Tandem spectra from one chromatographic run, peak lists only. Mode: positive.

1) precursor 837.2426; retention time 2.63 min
masses: [156.008,249.110,267.124,285.020,286.022,287.018,288.023]
heights: [16,9,4,100,14,28,4]

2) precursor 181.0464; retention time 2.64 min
masses: [93.066,97.063,121.058,121.096,127.070,131.031,137.059,140.031,150.059,157.002,159.965,160.070,161.905,163.076,163.107,168.067,170.016,172.022,175.028,181.045]
heights: [5,8,14,10,8,9,15,10,10,7,17,9,6,15,7,14,7,9,9,100]

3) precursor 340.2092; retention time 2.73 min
masses: [80.048,87.039,89.054,102.062,105.029,124.077,133.081,135.076,146.094,149.055,152.034,155.095,157.085,163.072,177.109,181.047,184.136,187.071,192.111,199.123,219.112,221.136,223.093,229.086,235.107,263.135,267.153,290.148,294.139,303.120,305.174,319.104,321.135,323.058,338.109,338.188]
heights: [13,15,79,28,8,20,100,9,13,11,8,14,8,54,27,10,8,8,7,14,10,8,8,9,7,9,20,7,7,12,13,8,8,8,82,7]

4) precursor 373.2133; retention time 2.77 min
masses: [83.043,89.054,125.093,133.053,133.081,137.092,143.075,144.073,145.097,149.055,165.086,166.088,168.105,177.108,178.088,183.101,188.100,193.085,193.155,211.167,221.135,223.130,233.038,238.127,239.150,255.096,257.145,265.100,286.100,301.132,302.152,321.208,337.193,355.212,361.182,373.214]
heights: [20,65,21,15,56,16,15,91,15,18,18,90,15,39,15,17,100,15,24,35,44,15,19,17,15,16,16,18,16,52,18,15,19,32,19,23]

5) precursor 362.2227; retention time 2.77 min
masses: [80.045,89.053,113.055,124.076,125.117,133.081,134.083,134.102,137.059,146.092,149.058,151.098,155.094,156.095,163.068,169.058,171.085,177.089,177.110,194.161,198.108,199.121,205.111,212.136,221.137,242.127,247.132,301.081,307.223,309.174,318.168,327.223,352.189,355.124,358.038,360.172]
heights: [12,38,8,18,12,100,7,8,15,25,11,10,16,8,21,11,10,9,41,7,9,25,10,11,11,11,9,7,10,8,9,7,8,8,9,9]

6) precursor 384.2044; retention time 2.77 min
masses: [90.052,102.063,108.085,120.076,127.072,133.069,133.083,141.051,144.075,167.063,171.119,183.096,184.048,189.053,197.134,223.133,225.114,243.126,249.039,269.179,273.187,283.170,287.137,289.139,312.147,329.181,359.183,362.048,364.182,364.226,365.133,369.183,381.702,382.199,382.692,384.206]
heights: [2,2,2,2,2,2,3,2,2,2,2,2,2,2,2,2,2,2,2,3,2,2,3,2,2,2,2,2,2,3,2,2,3,7,2,100]

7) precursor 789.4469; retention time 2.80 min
masses: [133.082,147.123,165.089,167.106,180.987,181.047,183.104,227.058,248.135,263.160,281.150,295.163,309.164,317.178,322.201,325.119,331.191,365.196,367.232,381.193,383.215,396.162,407.191,429.157,445.181,501.204,510.883,589.553,599.264,601.289,602.191,603.209,694.337,785.485,787.437,789.445]
heights: [1,1,1,1,1,1,1,1,1,1,1,1,1,1,1,1,1,1,1,1,1,1,1,1,1,2,1,1,1,1,1,1,1,2,1,100]

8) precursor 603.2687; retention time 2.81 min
masses: [227.056,245.069,263.080,291.118,415.164,416.168,417.170,433.171]
heights: [7,12,9,3,100,16,4,5]

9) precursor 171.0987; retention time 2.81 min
masses: [79.049,81.063,83.078,97.096,98.098,101.054,101.093,107.080,109.097,111.071,125.091,126.095,135.075,143.103,153.088,155.100,171.098]
heights: [6,14,38,94,5,3,3,15,3,4,100,3,4,4,5,4,11]

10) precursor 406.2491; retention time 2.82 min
masses: [80.049,87.037,89.053,102.062,107.068,120.072,123.074,124.077,131.068,133.082,134.085,142.088,146.090,155.096,164.104,168.101,175.093,177.110,188.105,189.091,199.125,209.109,211.088,221.138,243.152,251.158,260.140,265.159,272.154,289.162,309.190,371.231,386.141,391.209,397.246,404.190]
heights: [11,4,80,28,3,5,4,19,7,100,4,4,6,41,11,7,5,58,4,4,25,3,6,17,8,3,3,4,5,3,3,4,4,5,4,7]

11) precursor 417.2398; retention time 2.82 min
masses: [87.038,89.054,124.076,133.083,135.039,141.087,143.102,144.074,155.103,166.088,167.051,175.093,177.108,178.114,188.101,210.118,220.037,221.138,227.054,233.070,239.149,245.068,263.076,263.125,265.142,265.166,283.176,309.124,331.802,370.140,395.226,415.096,415.166,417.241]
heights: [8,85,10,100,6,6,12,49,7,66,8,8,34,9,69,17,7,20,16,10,7,26,20,9,7,8,9,10,6,6,9,12,23,25]

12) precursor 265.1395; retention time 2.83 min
masses: [98.971,99.037,117.074,121.095,135.072,135.094,138.097,142.050,145.096,149.094,157.034,165.093,173.091,179.105,184.047,189.094,190.880,201.074,209.063,209.118,210.116,215.056,221.116,230.090,231.134,247.095,247.160,249.101,249.152,257.084,263.080,263.135,265.139]
heights: [1,1,1,1,1,1,1,1,1,1,1,1,1,1,1,1,1,1,1,4,1,1,1,1,1,1,1,1,1,1,1,1,100]

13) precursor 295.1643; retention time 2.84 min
masses: [121.034,139.046,139.110,157.120,277.153,278.156,293.135,295.164]
heights: [14,3,4,2,71,12,2,100]

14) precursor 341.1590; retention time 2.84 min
masses: [99.038,105.030,125.090,141.052,145.101,153.052,155.032,160.080,163.072,165.064,167.044,169.016,169.046,170.053,171.063,177.052,184.075,189.050,190.159,214.118,217.073,219.102,223.089,227.103,245.110,263.127,267.153,289.181,291.125,305.134,322.199,339.108,339.132,339.180,339.206,341.157]
heights: [8,10,4,8,4,4,5,4,39,5,5,8,100,87,7,6,5,4,5,4,4,5,8,5,4,5,12,4,13,9,4,7,7,25,26,36]

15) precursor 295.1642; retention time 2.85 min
masses: [121.035,125.092,139.047,157.121,237.087,277.153,278.158,295.163]
heights: [11,2,3,2,2,71,12,100]

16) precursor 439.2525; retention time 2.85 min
masses: [87.032,89.033,89.054,107.065,117.093,131.066,133.082,134.094,144.072,145.077,155.098,166.087,169.081,175.090,177.107,178.110,188.101,205.095,209.048,210.114,221.139,232.125,254.138,267.114,309.194,336.219,397.207,420.245,435.228,437.246]
heights: [7,10,93,7,7,13,76,7,81,9,16,100,9,7,82,8,66,7,6,59,19,25,11,7,15,7,7,7,8,70]

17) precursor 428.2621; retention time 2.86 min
masses: [80.048,87.038,89.054,90.056,102.062,111.069,124.077,133.082,145.833,146.089,155.096,156.107,157.086,166.078,177.110,183.080,195.071,199.122,209.154,221.137,243.150,261.108,265.163,283.180,289.157,296.359,309.183,319.123,327.207,375.246,377.235,395.239,405.211,425.722,426.215,428.262]
heights: [8,6,56,15,29,5,23,100,8,15,39,6,4,7,40,6,5,31,7,9,17,6,9,5,5,7,7,7,5,5,6,5,4,5,11,17]

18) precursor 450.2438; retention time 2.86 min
masses: [89.053,122.061,133.082,144.074,155.102,175.095,210.115,219.102,221.136,232.129,234.062,243.128,249.148,250.100,265.139,267.109,267.159,282.169,285.119,336.022,351.107,365.151,439.255,439.731,439.773,447.233,447.742,448.233,450.243]
heights: [3,2,2,2,2,2,3,2,2,2,1,1,1,1,2,1,1,1,1,1,1,1,2,1,1,3,4,2,100]

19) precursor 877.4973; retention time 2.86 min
masses: [129.065,131.082,133.084,147.078,211.126,219.105,221.110,313.236,347.152,351.176,353.234,418.137,426.115,457.202,471.708,482.729,486.219,495.144,501.329,535.300,536.127,549.158,550.147,614.559,678.778,747.354,748.472,750.297,779.925,820.360,823.740,832.742,834.539,873.555,874.548,877.497]
heights: [2,2,2,2,2,2,2,3,2,4,4,2,2,2,2,2,2,2,2,2,2,6,2,2,2,2,2,2,2,2,2,2,2,2,2,100]

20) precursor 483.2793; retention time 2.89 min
masses: [87.038,89.054,90.057,102.063,107.064,129.053,131.067,133.081,134.081,144.072,146.091,155.097,166.087,175.096,177.110,178.112,188.101,199.122,210.114,221.134,223.123,225.139,232.128,243.149,254.142,265.167,276.147,283.156,472.293,480.254,480.799,481.199,481.273,483.283]
heights: [4,95,8,4,4,4,7,100,4,55,6,10,82,4,46,5,59,12,37,21,4,5,24,12,28,8,5,13,6,5,5,5,19,25]

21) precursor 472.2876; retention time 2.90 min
masses: [80.046,87.038,89.054,90.057,102.063,111.069,124.076,131.066,133.082,142.090,146.090,155.095,164.100,177.109,178.114,199.123,210.119,219.117,221.136,222.141,232.131,237.085,243.151,254.144,261.108,265.165,279.141,283.177,297.152,415.248,461.273,469.198,469.249,469.746,470.271,470.301]
heights: [4,5,76,4,29,10,20,4,100,4,16,37,5,68,5,23,4,4,23,4,4,4,15,5,6,7,6,4,16,4,7,4,12,8,6,4]

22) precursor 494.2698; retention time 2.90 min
masses: [89.054,133.082,134.086,144.072,151.036,166.087,169.046,175.093,184.070,185.081,188.100,209.117,210.115,221.135,232.126,265.145,267.155,279.133,283.155,284.158,293.135,295.079,297.146,313.097,461.279,478.277,479.242,483.281,483.774,491.263,491.762,492.262,492.292,494.271]
heights: [4,4,1,3,6,2,2,1,1,1,5,1,1,1,1,1,1,1,2,1,1,1,2,2,1,1,1,3,3,10,7,2,1,100]

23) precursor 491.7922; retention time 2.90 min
masses: [89.054,117.088,119.043,131.075,133.081,134.085,144.073,166.088,177.107,188.103,191.067,210.113,221.138,232.083,232.129,233.059,249.139,254.143,265.140,276.154,277.145,283.147,287.159,289.141,290.192,291.111,297.146,331.172,333.140,475.218,483.284,489.202,489.322]
heights: [100,18,18,19,96,26,83,83,43,20,18,85,36,18,84,27,20,74,20,18,20,27,23,20,17,19,23,17,33,17,83,24,28]

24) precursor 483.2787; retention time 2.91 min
masses: [89.054,102.063,131.062,133.081,134.085,144.073,145.077,155.098,166.084,167.094,173.077,175.094,177.110,188.099,210.114,221.137,225.143,232.130,243.154,254.141,265.166,267.152,276.154,283.157,311.143,463.224,479.244,480.257,480.296,481.241,481.275,483.278]
heights: [62,8,6,100,11,76,8,10,63,6,7,8,34,59,29,20,13,20,6,20,11,10,18,7,6,6,8,9,6,29,30,35]

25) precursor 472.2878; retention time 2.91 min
masses: [80.046,87.037,89.053,102.062,117.087,124.076,131.060,133.081,141.086,146.088,155.094,168.103,175.093,177.113,185.129,199.122,221.136,233.077,243.150,249.103,249.151,261.106,263.126,265.155,283.160,324.088,336.060,337.154,399.192,428.226,451.258,469.198,469.274,469.326,470.215,470.275]
heights: [12,15,100,32,8,24,8,93,8,15,22,12,8,52,6,20,24,8,7,7,7,16,16,10,8,7,6,6,6,7,7,9,16,12,11,20]

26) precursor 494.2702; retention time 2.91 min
masses: [80.047,87.040,89.054,102.063,123.035,124.075,131.064,133.082,135.079,144.072,146.089,151.034,155.095,164.104,168.103,177.110,181.045,199.121,210.113,221.136,232.125,233.079,243.150,255.087,265.159,267.155,283.153,287.176,297.149,363.679,483.283,483.775,491.262,491.763,492.260,494.270]
heights: [4,3,26,5,2,4,5,25,2,4,9,5,9,2,3,17,2,8,2,10,2,6,4,2,2,2,3,2,2,2,4,2,12,6,3,100]

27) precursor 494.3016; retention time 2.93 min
masses: [80.049,87.038,89.054,102.062,111.066,124.075,133.081,146.089,149.057,151.040,155.096,175.097,177.109,178.117,199.124,205.086,221.135,230.065,233.079,243.149,245.038,261.161,265.161,267.053,281.133,283.085,283.150,285.025,285.061,301.102,302.094,303.025,319.100,459.131,491.261,491.759]
heights: [22,11,92,23,5,15,100,11,7,9,61,7,87,8,22,6,47,10,16,13,7,8,7,13,25,9,30,6,16,17,7,12,9,12,18,10]

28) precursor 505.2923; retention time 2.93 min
masses: [89.053,133.081,134.084,144.072,160.987,166.088,175.095,177.110,188.102,210.116,221.135,232.124,233.077,254.139,265.166,267.056,268.067,285.062,286.072,291.114,293.092,293.132,294.157,295.049,295.115,295.148,295.198,296.051,299.149,311.080,313.059,317.071,459.133,460.126,502.262,505.289]
heights: [46,46,9,44,11,47,20,42,18,15,13,17,14,15,12,30,14,30,14,12,11,31,12,100,18,11,11,18,10,10,51,10,26,11,16,19]

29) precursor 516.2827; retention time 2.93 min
masses: [89.052,107.080,109.096,127.031,133.081,144.071,149.056,151.106,166.087,173.129,175.147,177.109,188.099,191.143,193.156,209.151,210.113,210.154,211.166,230.068,233.079,276.154,303.123,305.104,307.106,307.154,307.184,309.107,309.135,324.025,403.201,505.290,505.793,513.264,513.775,516.284]
heights: [3,1,2,2,4,3,3,2,1,1,1,3,2,4,1,13,1,2,3,1,2,1,1,2,1,4,1,1,2,2,1,3,1,4,4,100]

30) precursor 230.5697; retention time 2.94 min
masses: [105.028,106.032,145.007,149.056,150.058,160.988,163.025,178.998,180.001,181.037,195.137,197.009,207.053,212.099,215.022,223.026,225.063]
heights: [100,10,3,24,18,14,31,32,3,11,3,39,20,5,31,3,17]

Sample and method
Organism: Homo sapiens
Instrument: maXis
Run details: material: skin; clinical group: healthy
Dataset: DrugMetabolism
Tags: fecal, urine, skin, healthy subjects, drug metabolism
